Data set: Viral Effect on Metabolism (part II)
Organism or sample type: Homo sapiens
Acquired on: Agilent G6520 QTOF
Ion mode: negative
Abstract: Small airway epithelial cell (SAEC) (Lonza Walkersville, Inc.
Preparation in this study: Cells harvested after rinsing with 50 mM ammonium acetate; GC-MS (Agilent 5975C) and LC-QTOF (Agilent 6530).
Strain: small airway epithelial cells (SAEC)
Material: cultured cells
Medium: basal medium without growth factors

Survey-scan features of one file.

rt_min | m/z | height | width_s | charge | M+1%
11.94 | 503.278 | 1.7e3 | 40 | - | -
11.94 | 543.294 | 1.1e3 | 19 | - | -
11.94 | 501.270 | 1.0e3 | 8 | - | -
11.95 | 214.939 | 2.1e3 | 55 | - | -
11.95 | 431.177 | 1.1e3 | 41 | - | -
11.95 | 498.269 | 1.1e3 | 14 | - | -
11.97 | 357.169 | 2.2e3 | 18 | - | -
11.97 | 665.335 | 1.4e3 | 17 | - | -
11.97 | 476.327 | 1.3e3 | 9 | - | -
11.97 | 286.047 | 1.1e3 | 21 | - | -
11.99 | 254.958 | 2.7e3 | 104 | - | -
11.99 | 418.253 | 1.4e3 | 21 | - | -
11.99 | 468.265 | 1.1e3 | 6 | - | -
12.00 | 545.287 | 1.2e3 | 21 | - | -
12.02 | 463.291 | 1.6e3 | 11 | - | -
12.02 | 501.262 | 1.3e3 | 5 | - | -
12.02 | 625.392 | 1.0e3 | 38 | - | -
12.04 | 304.169 | 1.8e3 | 104 | - | -
12.04 | 238.902 | 1.2e3 | 66 | - | -
12.04 | 365.110 | 1.1e3 | 15 | - | -
12.04 | 555.303 | 1.0e3 | 15 | - | -
12.05 | 220.943 | 1.4e3 | 62 | - | -
12.05 | 273.020 | 1.2e3 | 21 | - | -
12.07 | 475.300 | 1.6e3 | 27 | - | -
12.09 | 289.075 | 2.6e3 | 20 | - | -
12.09 | 270.936 | 1.5e3 | 8 | - | -
12.09 | 537.330 | 1.1e3 | 23 | - | -
12.10 | 287.102 | 1.1e3 | 25 | - | -
12.10 | 316.065 | 1.1e3 | 31 | - | -
12.12 | 94.981 | 2.3e3 | 124 | - | -
12.12 | 637.348 | 1.2e3 | 14 | - | -
12.12 | 399.144 | 1.2e3 | 13 | - | -
12.12 | 316.060 | 1.0e3 | 19 | - | -
12.14 | 230.988 | 2.4e3 | 107 | - | -
12.14 | 325.020 | 2.2e3 | 64 | - | -
12.14 | 330.981 | 1.8e3 | 97 | - | -
12.14 | 261.126 | 1.4e3 | 102 | - | -
12.14 | 263.103 | 1.3e3 | 9 | - | -
12.14 | 357.220 | 1.1e3 | 18 | - | -
12.14 | 565.318 | 1.0e3 | 24 | 1 | 55
12.15 | 180.998 | 3.0e3 | 5 | - | -
12.15 | 472.253 | 2.1e3 | 75 | - | -
12.15 | 591.333 | 1.7e3 | 66 | - | -
12.15 | 471.262 | 1.6e3 | 90 | - | -
12.15 | 305.036 | 1.4e3 | 19 | - | -
12.15 | 388.133 | 1.4e3 | 125 | - | -
12.17 | 531.288 | 1.5e3 | 22 | 1 | 51
12.17 | 210.916 | 1.4e3 | 51 | - | -
12.17 | 501.265 | 1.2e3 | 8 | - | -
12.17 | 327.016 | 1.1e3 | 48 | - | -
12.19 | 291.096 | 1.7e3 | 25 | - | -
12.19 | 308.099 | 1.3e3 | 11 | - | -
12.19 | 468.274 | 1.3e3 | 5 | - | -
12.19 | 474.252 | 1.2e3 | 7 | - | -
12.19 | 505.269 | 1.1e3 | 34 | - | -
12.20 | 515.293 | 3.1e3 | 62 | - | -
12.20 | 253.070 | 2.3e3 | 34 | - | -
12.20 | 473.281 | 2.2e3 | 12 | - | -
12.20 | 494.296 | 1.9e3 | 80 | - | -
12.20 | 661.369 | 1.6e3 | 99 | - | -
12.20 | 207.200 | 1.1e3 | 74 | - | -
12.22 | 173.957 | 1.9e3 | 90 | - | -
12.22 | 174.955 | 1.6e3 | 41 | - | -
12.22 | 512.313 | 1.2e3 | 25 | - | -
12.22 | 275.051 | 1.2e3 | 22 | - | -
12.24 | 529.285 | 1.8e3 | 74 | - | -
12.24 | 326.854 | 1.2e3 | 14 | - | -
12.24 | 347.087 | 1.0e3 | 35 | - | -
12.25 | 181.003 | 2.5e3 | 4 | - | -
12.25 | 502.253 | 1.4e3 | 45 | - | -
12.25 | 192.957 | 1.4e3 | 36 | - | -
12.27 | 274.053 | 3.1e3 | 128 | - | -
12.27 | 345.089 | 2.0e3 | 70 | - | -
12.27 | 530.296 | 1.2e3 | 54 | - | -
12.27 | 494.967 | 1.1e3 | 33 | - | -
12.29 | 503.279 | 2.1e3 | 50 | - | -
12.29 | 531.281 | 1.3e3 | 9 | - | -
12.29 | 165.024 | 1.3e3 | 5 | - | -
12.29 | 460.309 | 1.3e3 | 20 | - | -
12.29 | 380.976 | 1.2e3 | 52 | - | -
12.29 | 664.350 | 1.2e3 | 34 | - | -
12.29 | 460.237 | 1.1e3 | 10 | - | -
12.30 | 136.937 | 2.6e3 | 122 | - | -
12.30 | 217.005 | 2.0e3 | 29 | - | -
12.30 | 201.025 | 1.9e3 | 29 | - | -
12.30 | 662.370 | 1.4e3 | 38 | - | -
12.30 | 365.239 | 1.4e3 | 15 | - | -
12.30 | 537.331 | 1.2e3 | 10 | - | -
12.32 | 317.095 | 1.1e3 | 35 | - | -
12.34 | 470.255 | 2.9e3 | 110 | - | -
12.34 | 513.292 | 2.2e3 | 93 | - | -
12.34 | 394.975 | 1.1e3 | 73 | - | -
12.35 | 473.280 | 2.4e3 | 83 | - | -
12.35 | 665.334 | 1.3e3 | 58 | - | -
12.35 | 491.270 | 1.2e3 | 12 | - | -
12.37 | 431.270 | 1.1e3 | 33 | - | -
12.37 | 543.300 | 1.0e3 | 27 | - | -
12.39 | 273.028 | 1.5e3 | 7 | - | -
12.39 | 531.290 | 1.5e3 | 17 | - | -
12.39 | 248.052 | 1.4e3 | 14 | - | -
12.39 | 114.926 | 1.2e3 | 59 | - | -
12.40 | 132.936 | 2.3e3 | 59 | - | -
12.40 | 583.348 | 1.4e3 | 45 | - | -
12.40 | 244.984 | 1.0e3 | 19 | - | -
12.44 | 244.905 | 3.0e3 | 39 | - | -
12.44 | 326.851 | 2.3e3 | 45 | - | -
12.44 | 491.277 | 1.5e3 | 27 | - | -
12.44 | 497.275 | 1.4e3 | 24 | - | -
12.44 | 174.958 | 1.2e3 | 14 | - | -
12.44 | 262.873 | 1.1e3 | 70 | - | -
12.45 | 260.881 | 1.9e3 | 42 | - | -
12.45 | 232.922 | 1.4e3 | 13 | - | -
12.45 | 351.094 | 1.4e3 | 48 | - | -
12.45 | 490.291 | 1.2e3 | 6 | - | -
12.47 | 517.284 | 2.2e3 | 99 | - | -
12.49 | 262.074 | 1.8e3 | 81 | - | -
12.49 | 391.242 | 1.6e3 | 9 | - | -
12.52 | 516.292 | 1.6e3 | 70 | - | -
12.52 | 365.233 | 1.6e3 | 12 | - | -
12.52 | 444.243 | 1.5e3 | 53 | - | -
12.52 | 289.071 | 1.3e3 | 10 | - | -
12.55 | 475.297 | 1.8e3 | 41 | - | -
12.55 | 591.335 | 1.8e3 | 57 | - | -
12.55 | 263.040 | 1.6e3 | 19 | - | -
12.55 | 180.952 | 1.5e3 | 37 | - | -
12.55 | 406.246 | 1.2e3 | 49 | - | -
12.55 | 215.035 | 1.1e3 | 69 | - | -
12.57 | 446.251 | 1.3e3 | 16 | - | -
12.59 | 417.269 | 1.9e3 | 71 | - | -
12.59 | 474.266 | 1.6e3 | 31 | - | -
12.59 | 637.343 | 1.5e3 | 64 | - | -
12.59 | 662.370 | 1.4e3 | 31 | - | -
12.59 | 603.348 | 1.2e3 | 48 | - | -
12.60 | 414.252 | 2.0e3 | 124 | - | -
12.60 | 271.083 | 1.6e3 | 29 | - | -
12.60 | 501.263 | 1.4e3 | 10 | - | -
12.60 | 540.311 | 1.2e3 | 91 | - | -
12.60 | 647.362 | 1.2e3 | 4 | - | -
12.60 | 116.999 | 1.2e3 | 31 | - | -
12.62 | 318.147 | 1.1e3 | 35 | - | -
12.64 | 418.250 | 1.9e3 | 27 | - | -
12.64 | 495.271 | 1.5e3 | 42 | - | -
12.64 | 511.300 | 1.4e3 | 5 | - | -
12.64 | 580.963 | 1.3e3 | 16 | - | -
12.65 | 488.281 | 2.4e3 | 54 | - | -
12.65 | 635.357 | 2.1e3 | 66 | - | -
12.67 | 418.252 | 1.6e3 | 44 | - | -
12.67 | 271.017 | 1.5e3 | 10 | - | -
12.67 | 248.050 | 1.4e3 | 29 | - | -
12.67 | 404.231 | 1.1e3 | 62 | - | -
12.67 | 415.271 | 1.0e3 | 44 | - | -
12.69 | 502.251 | 1.6e3 | 35 | - | -
12.69 | 531.289 | 1.5e3 | 21 | - | -
12.69 | 457.288 | 1.1e3 | 29 | - | -
12.70 | 583.345 | 1.5e3 | 25 | - | -
12.70 | 501.272 | 1.5e3 | 44 | - | -
12.72 | 61.989 | 2.1e3 | 50 | - | -
12.72 | 471.262 | 1.7e3 | 25 | - | -
12.72 | 490.287 | 1.6e3 | 26 | - | -
12.72 | 364.237 | 1.3e3 | 42 | - | -
12.72 | 499.286 | 1.1e3 | 10 | - | -
12.72 | 688.948 | 1.1e3 | 16 | - | -
12.74 | 514.299 | 3.0e3 | 85 | - | -
12.74 | 435.289 | 2.3e3 | 8 | - | -
12.74 | 663.354 | 1.6e3 | 21 | - | -
12.74 | 347.212 | 1.6e3 | 83 | - | -
12.74 | 334.144 | 1.4e3 | 34 | - | -
12.74 | 505.271 | 1.2e3 | 28 | - | -
12.74 | 485.267 | 1.1e3 | 11 | - | -
12.74 | 436.278 | 1.0e3 | 17 | - | -
12.74 | 504.294 | 1.0e3 | 12 | - | -
12.75 | 202.054 | 3.1e3 | 130 | - | -
12.75 | 446.254 | 1.2e3 | 14 | - | -
12.75 | 420.253 | 1.0e3 | 15 | - | -
12.77 | 472.252 | 2.0e3 | 34 | - | -
12.77 | 291.101 | 1.9e3 | 49 | - | -
12.77 | 621.354 | 1.4e3 | 63 | - | -
12.77 | 462.270 | 1.4e3 | 16 | - | -
12.79 | 486.250 | 1.1e3 | 25 | - | -
12.80 | 476.327 | 2.2e3 | 53 | - | -
12.80 | 304.169 | 1.9e3 | 31 | - | -
12.80 | 502.345 | 1.1e3 | 16 | - | -
12.82 | 516.292 | 1.3e3 | 13 | - | -
12.84 | 365.231 | 1.8e3 | 17 | - | -
12.84 | 444.246 | 1.5e3 | 31 | - | -
12.84 | 471.266 | 1.4e3 | 19 | - | -
12.84 | 263.042 | 1.3e3 | 14 | - | -
12.84 | 289.074 | 1.3e3 | 21 | - | -
12.85 | 180.993 | 1.8e3 | 80 | - | -
12.85 | 621.348 | 1.2e3 | 14 | - | -
12.85 | 624.403 | 1.0e3 | 25 | - | -
12.87 | 473.284 | 3.1e3 | 43 | - | -
12.87 | 277.053 | 1.2e3 | 39 | - | -
12.89 | 463.287 | 2.1e3 | 52 | - | -
12.89 | 220.065 | 1.9e3 | 139 | - | -
12.89 | 391.245 | 1.7e3 | 95 | - | -
12.89 | 271.021 | 1.5e3 | 15 | - | -
12.89 | 258.922 | 1.1e3 | 45 | - | -
12.90 | 461.285 | 3.0e3 | 99 | - | -
12.90 | 543.295 | 1.1e3 | 16 | - | -
12.90 | 545.292 | 1.0e3 | 24 | - | -
12.92 | 365.109 | 1.3e3 | 41 | - | -
12.92 | 294.905 | 1.2e3 | 8 | - | -
12.92 | 430.243 | 1.1e3 | 9 | - | -
12.94 | 565.321 | 1.4e3 | 25 | - | -
12.94 | 409.276 | 1.1e3 | 33 | - | -
12.95 | 196.994 | 1.7e3 | 74 | - | -
12.95 | 450.309 | 1.6e3 | 49 | - | -
12.95 | 472.258 | 1.4e3 | 7 | - | -
12.95 | 529.285 | 1.4e3 | 24 | - | -
12.95 | 583.351 | 1.2e3 | 13 | - | -
12.97 | 261.126 | 1.5e3 | 26 | - | -
12.97 | 530.303 | 1.5e3 | 34 | - | -
12.99 | 253.217 | 1.2e3 | 27 | - | -
12.99 | 469.254 | 1.1e3 | 13 | - | -
13.00 | 169.986 | 1.1e3 | 8 | - | -
13.02 | 195.035 | 1.0e3 | 18 | - | -
13.04 | 301.067 | 2.5e3 | 8 | - | -
13.05 | 250.030 | 1.8e3 | 16 | - | -
13.05 | 305.940 | 1.1e3 | 19 | - | -
13.05 | 239.968 | 1.1e3 | 14 | - | -
13.07 | 204.004 | 1.8e3 | 14 | - | -
13.07 | 225.990 | 1.2e3 | 13 | - | -
13.07 | 266.004 | 1.2e3 | 15 | - | -
13.07 | 222.036 | 1.2e3 | 15 | - | -
13.07 | 550.058 | 1.1e3 | 10 | - | -
13.09 | 528.077 | 2.9e3 | 9 | 1 | 18
13.09 | 522.067 | 2.3e3 | 8 | - | -
13.09 | 560.024 | 1.9e3 | 10 | - | -
13.09 | 130.994 | 1.5e3 | 42 | - | -
13.09 | 506.095 | 1.1e3 | 10 | - | -
13.10 | 167.021 | 2.1e3 | 9 | - | -
13.10 | 566.034 | 1.6e3 | 9 | - | -
13.10 | 228.046 | 1.4e3 | 11 | - | -
13.10 | 538.041 | 1.3e3 | 8 | - | -
13.10 | 582.006 | 1.1e3 | 10 | - | -
13.14 | 273.992 | 3.0e3 | 17 | - | -
13.14 | 847.112 | 1.8e3 | 9 | 1 | 38
13.14 | 853.117 | 1.8e3 | 9 | 1 | 49
13.14 | 869.091 | 1.5e3 | 8 | - | -
13.14 | 380.096 | 1.4e3 | 13 | - | -
13.15 | 415.010 | 1.4e3 | 12 | - | -
13.19 | 578.007 | 2.3e3 | 12 | - | -
13.19 | 684.081 | 1.6e3 | 14 | - | -
13.20 | 347.209 | 1.3e3 | 8 | - | -
13.24 | 257.046 | 1.2e3 | 18 | - | -
13.25 | 281.247 | 2.6e3 | 6 | - | -
13.25 | 337.233 | 2.0e3 | 10 | - | -
13.25 | 241.217 | 1.8e3 | 240 | - | -
13.25 | 269.246 | 1.8e3 | 6 | - | -
13.25 | 280.983 | 1.6e3 | 33 | - | -
13.25 | 691.974 | 1.3e3 | 4 | - | -
13.25 | 807.987 | 1.3e3 | 9 | - | -
13.25 | 261.062 | 1.2e3 | 10 | - | -
13.25 | 940.003 | 1.2e3 | 8 | - | -
13.25 | 1062.018 | 1.2e3 | 221 | - | -
13.25 | 311.171 | 1.1e3 | 7 | - | -
13.25 | 457.286 | 1.0e3 | 9 | - | -
13.27 | 291.102 | 1.6e3 | 15 | - | -
13.27 | 445.278 | 1.2e3 | 13 | - | -
13.27 | 225.074 | 1.0e3 | 6 | - | -
13.29 | 476.332 | 2.1e3 | 16 | - | -
13.29 | 160.061 | 1.1e3 | 10 | - | -
13.30 | 404.231 | 1.3e3 | 13 | - | -
13.30 | 327.014 | 1.0e3 | 9 | - | -
13.32 | 274.053 | 2.3e3 | 97 | - | -
13.32 | 638.951 | 1.4e3 | 16 | - | -
13.32 | 516.286 | 1.3e3 | 10 | - | -
13.32 | 430.244 | 1.0e3 | 11 | - | -
13.34 | 530.966 | 1.4e3 | 14 | - | -
13.35 | 530.300 | 1.2e3 | 21 | - | -
13.37 | 330.981 | 1.3e3 | 8 | - | -
13.37 | 499.277 | 1.2e3 | 20 | - | -
13.39 | 310.876 | 1.2e3 | 11 | - | -
13.39 | 420.255 | 1.1e3 | 11 | - | -
13.40 | 608.382 | 1.5e3 | 20 | - | -
13.42 | 244.905 | 1.9e3 | 60 | - | -
13.42 | 502.255 | 1.3e3 | 18 | - | -
13.42 | 450.304 | 1.3e3 | 8 | - | -
13.44 | 588.955 | 2.2e3 | 10 | - | -
13.44 | 480.970 | 2.1e3 | 12 | - | -
13.44 | 432.266 | 2.1e3 | 21 | - | -
13.44 | 195.037 | 1.1e3 | 7 | - | -
13.45 | 475.299 | 2.4e3 | 165 | - | -
13.47 | 497.276 | 1.5e3 | 47 | - | -
13.47 | 318.148 | 1.3e3 | 22 | - | -
13.47 | 326.850 | 1.1e3 | 19 | - | -
13.49 | 334.143 | 1.6e3 | 91 | - | -
13.49 | 176.982 | 1.4e3 | 57 | - | -
13.49 | 486.253 | 1.2e3 | 17 | - | -
13.50 | 271.020 | 1.8e3 | 20 | - | -
13.50 | 310.880 | 1.2e3 | 25 | - | -
13.50 | 531.285 | 1.0e3 | 15 | - | -
13.52 | 430.972 | 2.3e3 | 16 | - | -
13.52 | 538.959 | 2.3e3 | 16 | - | -
13.52 | 286.046 | 1.1e3 | 33 | - | -
13.54 | 476.330 | 2.4e3 | 31 | - | -
13.54 | 502.249 | 1.6e3 | 15 | - | -
13.54 | 215.036 | 1.4e3 | 102 | - | -
13.54 | 446.255 | 1.3e3 | 17 | - | -
13.54 | 269.044 | 1.2e3 | 41 | - | -
13.54 | 359.197 | 1.2e3 | 59 | - | -
13.54 | 286.100 | 1.1e3 | 33 | - | -
13.54 | 477.313 | 1.0e3 | 29 | - | -
13.55 | 304.170 | 2.0e3 | 133 | - | -
13.55 | 608.386 | 1.5e3 | 13 | - | -
13.55 | 182.058 | 1.4e3 | 18 | - | -
13.55 | 444.244 | 1.3e3 | 31 | - | -
13.55 | 330.986 | 1.3e3 | 26 | - | -
13.55 | 404.232 | 1.3e3 | 25 | - | -
13.55 | 277.057 | 1.2e3 | 26 | - | -
13.57 | 255.025 | 2.1e3 | 83 | - | -
13.57 | 662.372 | 1.4e3 | 125 | - | -
13.57 | 242.081 | 1.3e3 | 10 | - | -
13.57 | 258.921 | 1.3e3 | 26 | - | -
13.57 | 263.100 | 1.2e3 | 12 | - | -
13.57 | 178.985 | 1.1e3 | 35 | - | -
13.57 | 94.981 | 1.0e3 | 82 | - | -
13.59 | 517.285 | 1.8e3 | 44 | - | -
13.59 | 96.970 | 1.6e3 | 10 | - | -
13.59 | 419.256 | 1.2e3 | 7 | - | -
13.59 | 225.076 | 1.1e3 | 8 | - | -
13.60 | 347.211 | 2.1e3 | 254 | - | -
13.60 | 418.252 | 1.7e3 | 73 | - | -
13.60 | 388.137 | 1.2e3 | 12 | - | -
13.60 | 565.319 | 1.2e3 | 30 | - | -
13.60 | 228.932 | 1.2e3 | 35 | - | -
13.62 | 253.218 | 1.3e3 | 44 | - | -
13.64 | 529.284 | 1.4e3 | 58 | - | -
13.64 | 665.335 | 1.1e3 | 50 | - | -
13.64 | 501.267 | 1.1e3 | 9 | - | -
13.64 | 309.082 | 1.1e3 | 24 | - | -
13.65 | 432.265 | 2.3e3 | 115 | - | -
13.65 | 450.308 | 1.7e3 | 7 | - | -
13.65 | 462.276 | 1.5e3 | 20 | - | -
13.65 | 276.049 | 1.1e3 | 23 | - | -
13.67 | 220.065 | 2.3e3 | 149 | - | -
13.67 | 263.042 | 1.6e3 | 38 | - | -
13.67 | 538.323 | 1.2e3 | 59 | - | -
13.67 | 263.105 | 1.2e3 | 29 | - | -
13.69 | 503.280 | 1.8e3 | 37 | - | -
13.70 | 275.105 | 1.8e3 | 42 | - | -
13.70 | 351.095 | 1.6e3 | 33 | - | -
13.70 | 330.983 | 1.6e3 | 17 | - | -
13.72 | 406.247 | 1.3e3 | 55 | - | -
13.72 | 60.994 | 1.2e3 | 61 | - | -
13.72 | 502.256 | 1.2e3 | 28 | - | -
13.72 | 531.293 | 1.1e3 | 11 | - | -
13.72 | 260.882 | 1.1e3 | 27 | - | -
13.74 | 635.359 | 1.7e3 | 142 | - | -
13.74 | 460.301 | 1.6e3 | 10 | - | -
13.74 | 445.278 | 1.6e3 | 17 | - | -
13.74 | 472.254 | 1.5e3 | 28 | - | -
13.74 | 511.282 | 1.3e3 | 8 | - | -
13.74 | 469.254 | 1.1e3 | 13 | - | -
13.74 | 530.307 | 1.0e3 | 6 | - | -
13.74 | 488.962 | 1.0e3 | 20 | - | -
13.75 | 291.101 | 2.3e3 | 117 | - | -
13.75 | 495.272 | 1.3e3 | 85 | - | -
13.75 | 505.274 | 1.1e3 | 23 | - | -
13.75 | 234.049 | 1.1e3 | 67 | - | -
13.75 | 423.271 | 1.1e3 | 26 | - | -
13.77 | 475.296 | 2.3e3 | 9 | - | -
13.77 | 513.287 | 1.7e3 | 124 | - | -
13.77 | 637.347 | 1.4e3 | 41 | - | -
13.77 | 318.147 | 1.2e3 | 70 | - | -
13.77 | 277.053 | 1.2e3 | 8 | - | -
13.77 | 661.369 | 1.2e3 | 59 | - | -
13.79 | 470.254 | 2.3e3 | 97 | - | -
13.79 | 253.071 | 2.0e3 | 73 | - | -
13.79 | 351.096 | 1.7e3 | 45 | - | -
13.79 | 501.267 | 1.1e3 | 18 | - | -
13.79 | 297.201 | 1.1e3 | 20 | - | -
13.80 | 132.936 | 1.7e3 | 161 | - | -
13.80 | 621.348 | 1.0e3 | 6 | - | -
13.82 | 474.275 | 1.8e3 | 44 | - | -
13.82 | 430.247 | 1.3e3 | 45 | - | -
13.82 | 258.923 | 1.2e3 | 13 | - | -
13.84 | 326.852 | 1.1e3 | 62 | - | -
13.85 | 583.348 | 1.7e3 | 63 | - | -
13.85 | 254.026 | 1.1e3 | 10 | - | -
13.87 | 281.247 | 1.1e3 | 74 | - | -
13.87 | 533.257 | 1.0e3 | 9 | 1 | 51
13.89 | 490.295 | 1.4e3 | 23 | - | -
13.89 | 134.973 | 1.0e3 | 57 | - | -
13.90 | 196.995 | 2.7e3 | 140 | - | -
13.90 | 230.990 | 1.7e3 | 22 | - | -
13.90 | 460.308 | 1.7e3 | 6 | - | -
13.90 | 637.351 | 1.4e3 | 21 | - | -
13.92 | 592.328 | 1.4e3 | 111 | - | -
13.92 | 310.878 | 1.1e3 | 20 | - | -
13.92 | 377.190 | 1.1e3 | 18 | - | -
13.95 | 463.287 | 2.3e3 | 72 | - | -
13.95 | 530.302 | 1.2e3 | 37 | - | -
13.97 | 540.311 | 1.4e3 | 79 | - | -
13.97 | 755.456 | 1.4e3 | 188 | - | -
13.97 | 431.271 | 1.1e3 | 24 | - | -
13.99 | 391.248 | 2.2e3 | 190 | - | -
13.99 | 271.024 | 1.9e3 | 31 | - | -
13.99 | 565.320 | 1.2e3 | 14 | - | -
